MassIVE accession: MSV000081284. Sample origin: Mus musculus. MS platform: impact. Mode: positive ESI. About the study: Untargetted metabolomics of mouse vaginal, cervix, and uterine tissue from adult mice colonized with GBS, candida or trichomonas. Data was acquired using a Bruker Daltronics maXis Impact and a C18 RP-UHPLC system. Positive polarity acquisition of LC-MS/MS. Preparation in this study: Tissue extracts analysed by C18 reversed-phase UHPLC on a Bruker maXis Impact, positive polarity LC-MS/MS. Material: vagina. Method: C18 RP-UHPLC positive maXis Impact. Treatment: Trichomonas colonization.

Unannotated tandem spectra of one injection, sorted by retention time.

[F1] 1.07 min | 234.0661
#1 84.9590	650
#2 147.0310	375
#3 168.9758	465
#4 186.9374	534
#5 194.9449	439
#6 198.9306	822
#7 204.9482	331
#8 216.9414	999

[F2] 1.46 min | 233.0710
#1 84.9590	396
#2 169.9348	257
#3 176.9383	320
#4 194.9132	301
#5 194.9504	828
#6 198.9278	434
#7 212.9266	247
#8 216.9407	999
#9 230.9313	450

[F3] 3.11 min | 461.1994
#1 84.0823	27
#2 86.0956	19
#3 129.1026	30
#4 368.8814	23
#5 388.8658	26
#6 459.1844	388
#7 461.1998	999

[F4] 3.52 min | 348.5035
#1 84.0798	123
#2 145.0490	61
#3 184.1702	999
#4 185.1735	122
#5 191.0656	74
#6 247.9297	53
#7 262.9210	49
#8 269.9214	60
#9 329.1955	69
#10 329.8901	58

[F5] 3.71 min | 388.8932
#1 178.1229	190
#2 196.1313	45
#3 205.1336	999
#4 206.1350	134
#5 223.1401	46
#6 329.8877	47
#7 350.8730	51
#8 368.8875	85
#9 370.8837	107
#10 387.1983	85

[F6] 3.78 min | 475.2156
#1 102.0926	113
#2 129.1031	146
#3 173.1313	75
#4 202.1061	55
#5 446.8491	65
#6 472.2581	151
#7 472.7624	83
#8 473.1981	87
#9 473.2758	103
#10 475.2182	999

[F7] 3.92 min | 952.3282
#1 86.0995	294
#2 104.0561	275
#3 129.1059	481
#4 149.0790	340
#5 187.1500	414
#6 215.1457	306
#7 260.1149	999
#8 333.0740	463
#9 373.2027	462
#10 790.5002	217

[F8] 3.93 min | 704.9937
#1 84.0834	274
#2 86.0982	581
#3 104.0577	263
#4 120.0853	277
#5 129.1069	999
#6 136.0800	388
#7 187.1489	349
#8 215.1446	279
#9 260.1143	589
#10 668.9238	248

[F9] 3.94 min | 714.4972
#1 84.0467	201
#2 84.0834	342
#3 86.0993	450
#4 102.0586	203
#5 104.0560	257
#6 110.0745	204
#7 129.1059	999
#8 136.0801	340
#9 187.1500	358
#10 260.1137	445

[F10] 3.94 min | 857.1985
#1 86.0985	393
#2 104.0557	290
#3 129.1059	878
#4 149.0793	336
#5 187.1494	361
#6 215.1453	274
#7 260.1138	999
#8 373.2004	336
#9 725.9482	333
#10 789.9949	287

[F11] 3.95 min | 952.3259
#1 86.0991	341
#2 104.0562	255
#3 129.1056	490
#4 149.0787	242
#5 187.1503	334
#6 215.1456	341
#7 260.1148	999
#8 300.1269	240
#9 373.1999	346
#10 789.9965	212

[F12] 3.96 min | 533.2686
#1 531.2567	18
#2 533.2703	999

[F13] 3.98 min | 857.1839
#1 84.0827	341
#2 86.0982	526
#3 102.0572	343
#4 104.0545	432
#5 129.1044	884
#6 187.1453	429
#7 201.1257	344
#8 215.1428	415
#9 260.1107	999
#10 373.1956	444

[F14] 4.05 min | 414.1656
#1 310.9180	211
#2 328.9241	134
#3 350.8804	194
#4 352.8717	259
#5 368.8861	417
#6 370.8835	999
#7 371.8831	130
#8 372.8777	125
#9 388.8928	120
#10 412.2574	111

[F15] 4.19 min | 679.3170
#1 84.0808	16
#2 120.0824	14
#3 129.1005	22
#4 155.0745	14
#5 475.2121	11
#6 677.3133	17
#7 679.3162	999

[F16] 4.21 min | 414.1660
#1 111.0434	142
#2 155.0717	481
#3 247.0499	290
#4 310.9164	348
#5 350.8781	174
#6 352.8733	313
#7 368.8855	412
#8 370.8832	999
#9 371.8828	152
#10 388.8932	552

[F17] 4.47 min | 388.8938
#1 177.0893	999
#2 207.0997	383
#3 283.1531	61
#4 330.8893	39
#5 350.8733	40
#6 352.8733	92
#7 359.8680	43
#8 368.8914	63
#9 370.8857	59
#10 387.2033	45

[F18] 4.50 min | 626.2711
#1 478.9912	35
#2 540.0067	32
#3 541.0113	104
#4 622.0294	58
#5 623.0314	999
#6 624.0336	245

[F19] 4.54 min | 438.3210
#1 123.1180	90
#2 151.1461	59
#3 195.1409	68
#4 298.2020	534
#5 299.2056	112
#6 338.2318	999
#7 339.2391	253
#8 368.8871	70
#9 378.8688	61
#10 438.3221	549

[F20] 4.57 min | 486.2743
#1 111.0433	37
#2 202.1144	38
#3 368.8846	87
#4 386.9022	46
#5 401.2104	31
#6 410.8471	37
#7 428.8534	166
#8 446.8666	153
#9 484.2593	87
#10 486.2735	999

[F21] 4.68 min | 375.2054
#1 121.0510	17
#2 134.0597	35
#3 135.0655	53
#4 162.0918	12
#5 232.1209	15
#6 330.9273	17
#7 354.8896	16
#8 372.8721	13
#9 373.1893	204
#10 375.2058	999

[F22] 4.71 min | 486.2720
#1 121.0509	57
#2 134.0576	38
#3 368.8820	88
#4 386.8877	35
#5 428.8510	100
#6 446.8637	160
#7 447.8596	48
#8 464.8750	39
#9 484.2622	194
#10 486.2729	999

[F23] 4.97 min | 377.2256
#1 202.1090	25
#2 267.1423	27
#3 285.1408	54
#4 290.8959	37
#5 303.1468	123
#6 308.9088	47
#7 329.1249	74
#8 374.8893	25
#9 375.2060	213
#10 377.2209	999

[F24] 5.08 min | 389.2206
#1 302.1559	102
#2 311.8874	53
#3 370.8837	129
#4 387.2031	218
#5 389.2215	999

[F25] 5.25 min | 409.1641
#1 292.9084	66
#2 310.9198	77
#3 334.8644	58
#4 352.8753	116
#5 368.8871	196
#6 370.8847	273
#7 386.8965	60
#8 388.8908	73
#9 407.2432	61
#10 409.1625	999

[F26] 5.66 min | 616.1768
#1 475.9976	22
#2 477.9883	21
#3 540.0107	51
#4 555.1609	17
#5 557.1644	324
#6 558.0215	27
#7 558.1658	114
#8 559.1631	14
#9 614.1805	72
#10 616.1774	999

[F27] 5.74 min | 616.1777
#1 498.1512	15
#2 555.1693	24
#3 557.1645	338
#4 558.1667	137
#5 559.1686	22
#6 614.1824	74
#7 616.1777	999

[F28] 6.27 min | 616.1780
#1 455.9909	36
#2 540.0106	59
#3 555.1667	25
#4 557.1633	258
#5 558.0218	26
#6 558.1719	79
#7 559.1659	34
#8 572.1490	24
#9 614.1805	81
#10 616.1780	999

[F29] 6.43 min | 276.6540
#1 104.1082	799
#2 125.0007	284
#3 131.0020	259
#4 136.9333	291
#5 149.0130	316
#6 154.9445	376
#7 180.9552	337
#8 184.0735	999
#9 198.9694	257
#10 216.9796	450

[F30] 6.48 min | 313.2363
#1 104.1073	62
#2 131.0000	52
#3 167.0452	72
#4 184.0725	112
#5 313.2354	999
